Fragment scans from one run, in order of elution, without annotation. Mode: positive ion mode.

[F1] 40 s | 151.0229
m/z | relative abundance
:--- | :---
66.0197 | 18
67.0211 | 5
68.9815 | 100
69.9830 | 11
70.9789 | 8
82.0141 | 16
86.9918 | 23
87.9923 | 4
96.9878 | 7
110.0086 | 41
111.0077 | 8
128.0183 | 26

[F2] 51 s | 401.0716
m/z | relative abundance
:--- | :---
115.0767 | 8
155.1654 | 7
205.0694 | 100
206.0674 | 10
217.0672 | 20
219.0841 | 65
221.0990 | 6
240.1367 | 6
341.1167 | 5
399.1295 | 6

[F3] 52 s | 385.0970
m/z | relative abundance
:--- | :---
189.0995 | 4
203.0431 | 6
203.0763 | 10
205.0662 | 100
213.0396 | 5

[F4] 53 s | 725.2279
m/z | relative abundance
:--- | :---
123.0440 | 10
147.0437 | 5
163.0587 | 5
165.0549 | 65
166.0578 | 6
183.0652 | 100
184.0684 | 8
201.0751 | 10
267.0893 | 9
309.0946 | 5
347.1120 | 4

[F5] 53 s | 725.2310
m/z | relative abundance
:--- | :---
123.0438 | 9
137.0599 | 6
145.0499 | 4
147.0436 | 4
163.0599 | 5
165.0549 | 64
166.0565 | 7
183.0652 | 100
184.0692 | 10
201.0772 | 10
267.0840 | 10
309.0941 | 5
345.1176 | 5

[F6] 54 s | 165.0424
m/z | relative abundance
:--- | :---
65.0377 | 15
66.0458 | 6
67.0539 | 12
69.0330 | 12
71.0210 | 5
76.0593 | 8
77.0377 | 17
78.0419 | 6
79.0552 | 54
80.0664 | 11
81.0343 | 18
81.0687 | 52
85.0240 | 9
89.0434 | 15
90.0434 | 16
91.0528 | 100
92.0595 | 10
93.0698 | 6
94.0414 | 16
95.0486 | 30
107.0499 | 6
109.0630 | 7
119.0581 | 10
120.0897 | 7
121.0306 | 6
123.0429 | 6
134.0337 | 9
135.0448 | 9

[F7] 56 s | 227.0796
m/z | relative abundance
:--- | :---
70.0639 | 9
77.0387 | 12
79.0528 | 13
81.0354 | 10
81.0693 | 15
91.0563 | 27
92.0577 | 6
93.0350 | 4
93.0701 | 39
95.0530 | 6
103.0536 | 27
105.0710 | 4
107.0485 | 12
109.0659 | 5
110.0644 | 4
121.0642 | 100
122.0669 | 7
124.0707 | 7
125.0567 | 4
131.0488 | 15
149.0596 | 55
150.0598 | 6
159.0476 | 5
163.0727 | 6
191.0697 | 5

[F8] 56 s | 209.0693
m/z | relative abundance
:--- | :---
71.0122 | 8
77.0397 | 24
79.0555 | 10
80.0558 | 6
81.0705 | 15
82.0679 | 6
83.0473 | 8
91.0537 | 42
93.0706 | 53
103.0546 | 30
105.0705 | 17
107.0474 | 14
121.0649 | 100
122.0748 | 8
123.0759 | 5
131.0474 | 15
135.0768 | 5
149.0591 | 55
159.0483 | 8
161.1021 | 6
167.0683 | 6
176.0441 | 7

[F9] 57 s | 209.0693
m/z | relative abundance
:--- | :---
71.0116 | 6
71.0490 | 4
77.0377 | 30
79.0536 | 20
80.0569 | 4
81.0341 | 5
81.0692 | 12
91.0551 | 37
92.0588 | 7
92.0860 | 5
93.0703 | 45
95.0483 | 8
103.0544 | 24
105.0443 | 4
105.0703 | 7
107.0493 | 5
109.0666 | 5
119.0442 | 6
121.0648 | 100
122.0715 | 5
131.0506 | 8
149.0591 | 49
159.0465 | 5

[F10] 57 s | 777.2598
m/z | relative abundance
:--- | :---
149.0593 | 5
177.0566 | 6
209.0798 | 74
210.0842 | 11
227.0908 | 100
228.0948 | 10

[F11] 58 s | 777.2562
m/z | relative abundance
:--- | :---
177.0545 | 5
181.0852 | 4
209.0805 | 64
210.0828 | 9
227.0917 | 100
228.0978 | 11

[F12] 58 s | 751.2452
m/z | relative abundance
:--- | :---
149.0591 | 12
165.0557 | 11
177.0529 | 6
181.0862 | 6
183.0649 | 15
191.0708 | 5
209.0811 | 72
210.0925 | 7
227.0916 | 100
228.0961 | 11

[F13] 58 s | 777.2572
m/z | relative abundance
:--- | :---
149.0590 | 5
177.0555 | 5
181.0848 | 5
209.0810 | 76
210.0836 | 10
227.0914 | 100
228.0932 | 12

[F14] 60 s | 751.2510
m/z | relative abundance
:--- | :---
149.0567 | 8
165.0581 | 7
177.0549 | 11
181.0859 | 7
183.0677 | 20
191.0688 | 6
209.0803 | 96
210.0843 | 10
227.0919 | 100
228.0916 | 17
372.1461 | 4

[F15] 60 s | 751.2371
m/z | relative abundance
:--- | :---
149.0606 | 8
165.0539 | 9
177.0568 | 6
181.0871 | 6
183.0674 | 20
191.0684 | 4
209.0811 | 77
210.0814 | 8
227.0915 | 100
228.1004 | 12

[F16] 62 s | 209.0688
m/z | relative abundance
:--- | :---
77.0382 | 47
79.0546 | 14
81.0360 | 10
81.0721 | 11
91.0544 | 37
93.0688 | 44
103.0555 | 37
105.0450 | 4
105.0688 | 6
106.0718 | 5
107.0498 | 7
121.0657 | 100
122.0666 | 9
131.0469 | 17
149.0592 | 38
150.0676 | 5

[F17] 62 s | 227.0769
m/z | relative abundance
:--- | :---
71.0135 | 5
77.0382 | 20
79.0553 | 9
81.0699 | 14
91.0540 | 29
93.0703 | 31
103.0541 | 24
105.0687 | 7
107.0489 | 9
121.0651 | 100
122.0688 | 8
131.0502 | 12
149.0589 | 55
159.0461 | 9
177.0566 | 5

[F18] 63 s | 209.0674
m/z | relative abundance
:--- | :---
77.0378 | 33
79.0536 | 14
81.0350 | 4
81.0687 | 14
91.0547 | 35
92.0557 | 4
93.0690 | 35
103.0558 | 24
105.0664 | 5
119.0514 | 5
121.0639 | 100
122.0673 | 8
131.0501 | 9
149.0597 | 29
159.0452 | 4

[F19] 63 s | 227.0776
m/z | relative abundance
:--- | :---
77.0392 | 11
79.0554 | 4
81.0321 | 6
81.0693 | 8
91.0552 | 21
93.0697 | 28
103.0545 | 16
105.0696 | 4
121.0644 | 100
122.0696 | 6
131.0504 | 8
149.0609 | 36
159.0438 | 5
177.0543 | 5

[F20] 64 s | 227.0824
m/z | relative abundance
:--- | :---
77.0399 | 15
79.0549 | 16
81.0345 | 5
81.0704 | 16
91.0551 | 26
93.0704 | 37
103.0556 | 13
105.0692 | 6
121.0648 | 100
122.0681 | 10
131.0496 | 14
149.0605 | 50
150.0614 | 6
159.0437 | 7

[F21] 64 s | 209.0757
m/z | relative abundance
:--- | :---
77.0384 | 57
79.0543 | 18
81.0319 | 10
81.0712 | 16
91.0545 | 52
92.0568 | 6
93.0707 | 45
94.0843 | 4
95.0467 | 6
103.0561 | 31
104.0606 | 5
105.0718 | 8
107.0482 | 5
119.0455 | 4
121.0636 | 100
122.0663 | 13
131.0481 | 11
134.0347 | 5
149.0614 | 44
159.0468 | 10
177.0536 | 4

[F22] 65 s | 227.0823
m/z | relative abundance
:--- | :---
77.0381 | 18
79.0555 | 7
81.0312 | 10
81.0699 | 10
91.0551 | 29
93.0696 | 38
103.0554 | 25
105.0693 | 5
107.0492 | 9
109.0656 | 6
119.0487 | 6
121.0658 | 100
122.0704 | 10
131.0487 | 10
149.0578 | 56
150.0650 | 5
159.0407 | 6

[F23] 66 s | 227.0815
m/z | relative abundance
:--- | :---
77.0395 | 16
79.0539 | 7
81.0322 | 7
81.0717 | 9
91.0534 | 28
93.0686 | 30
103.0544 | 22
105.0663 | 5
107.0467 | 5
121.0649 | 100
122.0687 | 6
131.0543 | 6
149.0591 | 44
159.0440 | 6
177.0554 | 4

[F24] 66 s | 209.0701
m/z | relative abundance
:--- | :---
77.0392 | 20
79.0532 | 15
81.0714 | 8
91.0557 | 35
93.0716 | 32
94.0799 | 6
103.0538 | 30
105.0442 | 5
105.0682 | 7
107.0490 | 5
121.0651 | 100
122.0671 | 11
131.0488 | 15
149.0584 | 31
159.0465 | 6

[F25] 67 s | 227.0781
m/z | relative abundance
:--- | :---
77.0380 | 13
79.0548 | 8
81.0323 | 7
81.0699 | 17
91.0543 | 32
93.0714 | 26
103.0535 | 19
105.0652 | 4
119.0463 | 6
121.0643 | 100
122.0699 | 5
131.0499 | 13
149.0592 | 41
150.0597 | 6
159.0426 | 7

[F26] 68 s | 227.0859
m/z | relative abundance
:--- | :---
77.0378 | 22
79.0524 | 8
81.0327 | 12
81.0687 | 19
91.0553 | 19
92.0579 | 4
93.0693 | 33
94.0758 | 5
103.0558 | 14
121.0653 | 100
122.0657 | 12
131.0534 | 10
149.0604 | 50
150.0655 | 5
159.0446 | 6
177.0511 | 6

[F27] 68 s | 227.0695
m/z | relative abundance
:--- | :---
77.0379 | 19
79.0551 | 11
81.0316 | 5
81.0699 | 15
91.0535 | 34
92.0572 | 4
93.0697 | 38
95.0498 | 5
103.0524 | 23
105.0712 | 7
107.0494 | 7
121.0650 | 100
122.0711 | 6
131.0498 | 16
149.0605 | 61
150.0672 | 7
159.0413 | 9
177.0547 | 4

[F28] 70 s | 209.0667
m/z | relative abundance
:--- | :---
77.0385 | 26
79.0526 | 14
81.0695 | 17
91.0548 | 35
93.0708 | 35
95.0456 | 6
103.0553 | 30
104.0591 | 6
105.0706 | 14
107.0474 | 5
119.0528 | 6
121.0647 | 100
122.0710 | 5
131.0503 | 8
132.0537 | 4
147.0616 | 5
149.0628 | 24
159.0444 | 5

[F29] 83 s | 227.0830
m/z | relative abundance
:--- | :---
77.0392 | 13
79.0539 | 16
81.0348 | 5
81.0688 | 18
83.0477 | 8
91.0545 | 15
93.0718 | 35
103.0542 | 30
103.0878 | 6
105.0716 | 9
111.0426 | 7
119.0492 | 7
121.0640 | 100
122.0645 | 5
131.0515 | 22
141.1107 | 5
149.0586 | 45
159.0416 | 9
164.0884 | 7
175.0709 | 7
177.0524 | 10
178.0603 | 7

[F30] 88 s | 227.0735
m/z | relative abundance
:--- | :---
77.0383 | 14
79.0542 | 14
81.0709 | 18
81.1026 | 5
91.0531 | 29
93.0710 | 46
103.0524 | 16
105.0679 | 14
107.0518 | 8
111.0478 | 5
121.0646 | 100
122.0680 | 6
131.0571 | 15
133.0638 | 9
149.0591 | 34
150.0726 | 5
177.0569 | 5

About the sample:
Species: Eremophila decipiens
Instrument: micrOTOF-Q II
Study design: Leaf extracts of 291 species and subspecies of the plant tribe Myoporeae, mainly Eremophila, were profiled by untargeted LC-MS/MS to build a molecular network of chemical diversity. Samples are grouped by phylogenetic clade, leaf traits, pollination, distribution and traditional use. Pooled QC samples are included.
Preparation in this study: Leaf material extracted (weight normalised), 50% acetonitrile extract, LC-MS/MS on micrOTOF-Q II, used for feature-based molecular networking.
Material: leaf extract
Phylogenetic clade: h14
Setting: eremean
Study: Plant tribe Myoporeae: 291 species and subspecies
